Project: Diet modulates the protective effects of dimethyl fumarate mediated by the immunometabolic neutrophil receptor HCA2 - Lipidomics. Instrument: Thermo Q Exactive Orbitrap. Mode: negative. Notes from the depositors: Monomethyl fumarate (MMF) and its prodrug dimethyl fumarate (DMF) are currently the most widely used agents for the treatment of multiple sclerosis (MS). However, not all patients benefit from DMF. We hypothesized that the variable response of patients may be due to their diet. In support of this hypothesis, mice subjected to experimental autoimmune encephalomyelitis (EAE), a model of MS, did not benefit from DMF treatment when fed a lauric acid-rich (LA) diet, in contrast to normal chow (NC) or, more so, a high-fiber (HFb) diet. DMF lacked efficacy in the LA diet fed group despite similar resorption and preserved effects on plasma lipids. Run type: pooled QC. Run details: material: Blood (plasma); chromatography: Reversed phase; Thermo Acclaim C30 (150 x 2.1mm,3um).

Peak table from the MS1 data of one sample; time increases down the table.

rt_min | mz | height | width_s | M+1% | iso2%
3.11 | 975.6379 | 6.6e5 | 13 | - | -
3.18 | 1607.0227 | 6.2e5 | 15 | - | -
3.18 | 1626.0007 | 5.8e5 | 12 | - | -
3.18 | 516.3311 | 4.6e5 | 15 | - | -
3.23 | 512.3617 | 5.5e5 | 12 | - | -
3.23 | 1197.6535 | 4.1e5 | 25 | - | -
3.28 | 1162.7251 | 6.3e5 | 9 | - | -
3.28 | 288.2920 | 6.3e5 | 15 | - | -
3.28 | 556.3166 | 5.6e5 | 12 | - | -
3.34 | 1223.6672 | 7.7e5 | 9 | 75 | -
3.38 | 702.3204 | 5.3e5 | 12 | - | -
3.38 | 484.3299 | 4.5e5 | 18 | - | -
3.38 | 770.3077 | 2.7e5 | 11 | - | -
3.38 | 1075.6904 | 2.2e5 | 8 | - | -
3.38 | 489.2589 | 2.1e5 | 11 | - | -
3.38 | 553.3249 | 1.8e5 | 8 | - | -
3.43 | 1970.1951 | 4.0e5 | 16 | 108 | 65
3.43 | 2059.2505 | 3.0e5 | 14 | - | -
3.48 | 1882.1445 | 5.8e5 | 16 | 86 | 54
3.48 | 524.3351 | 4.9e5 | 14 | 26 | -
3.48 | 1926.1701 | 4.7e5 | 16 | 112 | 60
3.48 | 464.3138 | 4.3e5 | 11 | 22 | -
3.48 | 307.2638 | 1.7e5 | 11 | - | -
3.48 | 728.3363 | 7.2e4 | 14 | - | -
3.48 | 796.3240 | 6.4e4 | 11 | - | -
3.48 | 2061.2607 | 5.7e4 | 11 | - | -
3.52 | 1794.0945 | 6.2e5 | 17 | 93 | 50
3.52 | 1838.1188 | 6.0e5 | 19 | 93 | 47
3.52 | 701.4269 | 2.7e5 | 11 | 50 | -
3.52 | 691.3978 | 2.4e5 | 8 | 46 | -
3.52 | 660.3492 | 1.8e5 | 11 | 33 | -
3.52 | 745.4528 | 1.2e5 | 11 | 68 | -
3.52 | 341.9990 | 8.8e4 | 30 | - | -
3.52 | 496.3038 | 8.4e4 | 11 | - | -
3.52 | 505.3132 | 8.3e4 | 16 | - | -
3.56 | 1750.0691 | 5.9e5 | 19 | 87 | 51
3.56 | 1706.0440 | 5.3e5 | 16 | 98 | 50
3.56 | 378.2409 | 1.3e5 | 33 | - | -
3.56 | 662.3261 | 6.1e4 | 11 | - | -
3.56 | 377.2460 | 5.4e4 | 14 | - | -
